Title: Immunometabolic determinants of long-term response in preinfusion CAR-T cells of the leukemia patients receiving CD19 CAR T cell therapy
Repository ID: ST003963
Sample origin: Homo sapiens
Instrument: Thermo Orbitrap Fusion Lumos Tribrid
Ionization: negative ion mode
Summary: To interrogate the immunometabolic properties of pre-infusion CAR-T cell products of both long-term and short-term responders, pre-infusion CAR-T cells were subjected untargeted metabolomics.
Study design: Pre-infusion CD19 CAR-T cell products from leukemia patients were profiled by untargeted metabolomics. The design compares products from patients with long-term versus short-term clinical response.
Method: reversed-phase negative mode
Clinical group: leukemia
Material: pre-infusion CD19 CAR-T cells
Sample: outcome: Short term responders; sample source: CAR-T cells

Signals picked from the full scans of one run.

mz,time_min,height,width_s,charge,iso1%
202.0548,0.94,3.3e6,2,-,-
646.8575,0.94,2.4e6,2,-,-
232.9446,0.94,2.3e6,2,-,-
714.8447,0.94,1.8e6,2,-,-
202.1089,0.94,1.2e6,6,-,-
202.1055,0.94,1.0e6,7,-,-
186.9393,0.94,1.0e6,2,-,-
201.6816,0.94,9.8e5,5,-,-
201.0716,0.94,5.9e5,6,-,-
202.0644,0.95,8.3e6,5,-,-
306.9195,0.95,6.9e6,2,-,-
238.9319,0.95,6.5e6,2,-,-
202.0932,0.95,5.6e6,6,-,-
244.8978,0.95,5.1e6,2,-,-
312.8854,0.95,3.6e6,2,-,-
104.9541,0.95,2.3e6,2,-,-
201.6848,0.95,2.2e6,4,-,-
808.3126,0.95,1.3e6,6,-,-
222.9160,0.95,1.3e6,2,-,-
376.8103,0.95,5.4e5,4,-,-
237.0919,0.96,3.8e6,5,1,7
202.0962,0.96,3.4e6,5,-,-
278.8301,0.96,3.2e6,2,-,-
234.8692,0.96,3.0e6,4,-,-
276.8331,0.96,2.5e6,2,-,-
236.8663,0.96,2.0e6,4,-,-
218.8741,0.96,1.7e6,2,-,-
202.4719,0.96,1.4e6,4,-,-
280.8272,0.96,1.4e6,2,-,-
220.8715,0.96,1.4e6,2,-,-
202.8095,0.96,7.7e5,7,-,-
476.7329,0.96,5.4e5,2,-,-
280.8747,0.96,4.4e5,2,-,-
295.0506,0.97,2.2e6,3,-,-
336.7890,0.97,1.2e6,2,-,-
454.7040,0.97,1.0e6,2,-,-
394.7480,0.97,9.7e5,2,-,-
510.6660,0.97,9.6e5,2,-,-
338.7859,0.97,8.3e5,2,-,-
450.7106,0.97,8.1e5,2,-,-
296.8220,0.97,7.9e5,3,-,-
334.7933,0.97,7.4e5,2,-,-
494.7250,0.97,6.8e5,3,-,-
439.7216,0.97,5.3e5,2,-,-
552.6838,0.97,5.2e5,3,-,-
268.8014,0.98,1.1e7,2,-,-
270.7985,0.98,7.1e6,2,-,-
266.8044,0.98,6.5e6,2,-,-
410.7426,0.98,3.4e6,2,-,-
352.7839,0.98,3.1e6,3,-,-
210.8424,0.98,3.0e6,3,-,-
152.8842,0.98,3.0e6,3,-,-
468.7012,0.98,2.9e6,2,-,-
330.8020,0.98,2.8e6,3,-,-
150.8871,0.98,2.6e6,3,-,-
502.6337,0.98,2.6e6,2,-,-
350.7868,0.98,2.6e6,3,-,-
326.7603,0.98,2.5e6,2,-,-
560.5921,0.98,2.4e6,2,-,-
272.7956,0.98,2.4e6,2,-,-
444.6748,0.98,2.3e6,2,-,-
470.6982,0.98,2.3e6,3,-,-
208.8452,0.98,2.2e6,3,-,-
328.7574,0.98,2.2e6,2,-,-
528.6571,0.98,2.2e6,2,-,-
442.6777,0.98,2.2e6,2,-,-
328.8048,0.98,2.2e6,3,-,-
292.8280,0.98,2.2e6,3,-,-
526.6600,0.98,2.2e6,2,-,-
500.6366,0.98,2.1e6,2,-,-
412.7396,0.98,2.1e6,2,-,-
562.5893,0.98,2.1e6,2,-,-
294.8250,0.98,2.0e6,3,-,-
388.7608,0.98,1.9e6,3,-,-
384.7191,0.98,1.8e6,2,-,-
408.7456,0.98,1.7e6,2,-,-
558.5950,0.98,1.7e6,2,-,-
386.7161,0.98,1.7e6,2,-,-
446.6718,0.98,1.7e6,2,-,-
586.6158,0.98,1.6e6,2,-,-
212.8397,0.98,1.6e6,3,-,-
584.6191,0.98,1.5e6,2,-,-
390.7579,0.98,1.4e6,3,-,-
324.7632,0.98,1.4e6,2,-,-
386.7637,0.98,1.4e6,3,-,-
354.7810,0.98,1.4e6,3,-,-
332.7991,0.98,1.3e6,3,-,-
466.7041,0.98,1.3e6,2,-,-
530.6541,0.98,1.2e6,2,-,-
472.7430,0.98,1.1e6,3,-,-
588.6129,0.98,1.0e6,2,-,-
472.6952,0.98,9.7e5,2,-,-
284.7755,0.98,9.5e5,2,-,-
564.5863,0.98,9.5e5,2,-,-
414.7843,0.98,9.0e5,4,-,-
388.7132,0.98,8.9e5,2,-,-
484.6737,0.98,8.9e5,2,-,-
506.6276,0.98,8.7e5,2,-,-
297.0474,0.98,8.6e5,3,-,-
470.7458,0.98,8.6e5,3,-,-
412.7874,0.98,8.4e5,4,-,-
530.7019,0.98,8.2e5,3,-,-
440.6807,0.98,8.1e5,2,-,-
330.7545,0.98,7.8e5,2,-,-
588.6603,0.98,7.6e5,2,-,-
524.6634,0.98,7.4e5,2,-,-
286.7726,0.98,7.1e5,2,-,-
392.7532,0.98,6.9e5,2,-,-
486.6703,0.98,6.7e5,2,-,-
504.6775,0.98,6.6e5,2,-,-
590.6572,0.98,6.5e5,3,-,-
414.7369,0.98,6.2e5,2,-,-
426.7165,0.98,5.9e5,2,-,-
448.6689,0.98,5.9e5,2,-,-
474.7401,0.98,5.7e5,3,-,-
282.7785,0.98,5.7e5,2,-,-
446.7192,0.98,5.6e5,2,-,-
600.5917,0.98,5.6e5,2,-,-
508.6700,0.98,5.3e5,2,-,-
532.6987,0.98,5.3e5,2,-,-
346.7761,0.98,5.2e5,2,-,-
404.7347,0.98,5.1e5,2,-,-
528.7047,0.98,5.1e5,3,-,-
497.6805,0.98,5.1e5,2,-,-
368.7578,0.98,5.0e5,3,-,-
604.5852,0.98,4.7e5,2,-,-
648.6160,0.98,4.6e5,2,-,-
557.6366,0.98,4.3e5,2,-,-
366.7605,0.98,4.3e5,2,-,-
160.8428,0.99,4.9e6,11,-,-
162.8398,0.99,4.6e6,11,-,-
212.8873,0.99,3.5e6,4,-,-
272.8432,0.99,2.5e6,3,-,-
270.8462,0.99,2.3e6,3,-,-
214.8844,0.99,2.1e6,4,-,-
164.8368,0.99,1.6e6,10,-,-
392.8026,0.99,1.2e6,3,-,-
390.8054,0.99,1.2e6,3,-,-
215.0332,0.99,9.6e5,5,-,-
274.8402,0.99,8.8e5,3,-,-
450.7613,0.99,7.9e5,3,-,-
140.0122,0.99,7.0e5,5,-,-
354.8284,0.99,6.8e5,5,-,-
448.7643,0.99,5.2e5,3,-,-
181.9667,0.99,5.1e5,3,-,-
356.8257,0.99,4.2e5,5,-,-
154.9288,1.00,1.3e7,5,-,-
153.8693,1.00,5.9e6,8,-,-
156.9258,1.00,4.4e6,5,-,-
155.8663,1.00,3.7e6,8,-,-
332.8467,1.00,1.9e6,3,-,-
124.0078,1.00,1.6e6,4,-,-
136.9181,1.00,1.2e6,5,-,-
334.8438,1.00,1.2e6,3,-,-
177.8456,1.00,8.7e5,12,-,-
157.8636,1.00,7.9e5,12,-,-
256.8773,1.00,5.8e5,5,-,-
132.0307,1.00,5.0e5,3,-,-
474.7876,1.00,4.9e5,5,-,-
201.8077,1.00,2.8e6,5,-,-
274.8879,1.00,2.3e6,5,-,-
394.8471,1.00,1.3e6,4,-,-
179.8427,1.00,8.1e5,12,-,-
276.8848,1.00,7.8e5,6,-,-
168.0438,1.00,5.4e5,4,-,-
452.8059,1.00,4.9e5,4,-,-
201.8050,1.01,5.0e6,10,-,-
134.9438,1.01,1.7e6,6,-,-
128.0358,1.01,6.9e5,2,-,-
204.0039,1.01,5.3e5,3,-,-
146.0465,1.02,5.4e6,3,1,5
216.9290,1.02,4.6e6,6,-,-
217.0490,1.02,4.4e6,3,1,7
132.9468,1.02,4.3e6,7,-,-
198.9195,1.02,2.1e6,6,-,-
336.8885,1.02,2.1e6,6,-,-
456.8478,1.02,8.8e5,4,-,-
434.8658,1.02,6.4e5,5,-,-
266.0056,1.02,5.9e5,3,-,-
318.8779,1.02,4.9e5,6,-,-
415.0641,1.03,5.5e6,4,1,12
194.9479,1.03,4.4e6,6,-,-
176.9367,1.03,3.5e6,6,-,-
597.0239,1.03,2.1e6,4,1,14
535.0232,1.03,1.5e6,4,1,13
314.9066,1.03,1.4e6,6,-,-
473.0227,1.03,1.0e6,4,1,13
207.8115,1.03,5.7e5,7,-,-
716.9832,1.03,5.4e5,4,1,17
181.0725,1.03,5.3e5,4,-,-
357.1052,1.04,5.5e7,4,1,14
477.0643,1.04,7.5e6,4,1,14
136.8923,1.04,5.3e6,8,-,-
259.8091,1.04,1.2e6,5,-,-
195.0523,1.04,1.1e6,3,-,-
257.8121,1.04,1.1e6,5,-,-
221.8352,1.04,9.5e5,12,-,-
737.2002,1.04,9.3e5,3,1,31
575.0416,1.04,7.0e5,4,1,15
279.0495,1.04,4.4e5,3,-,-
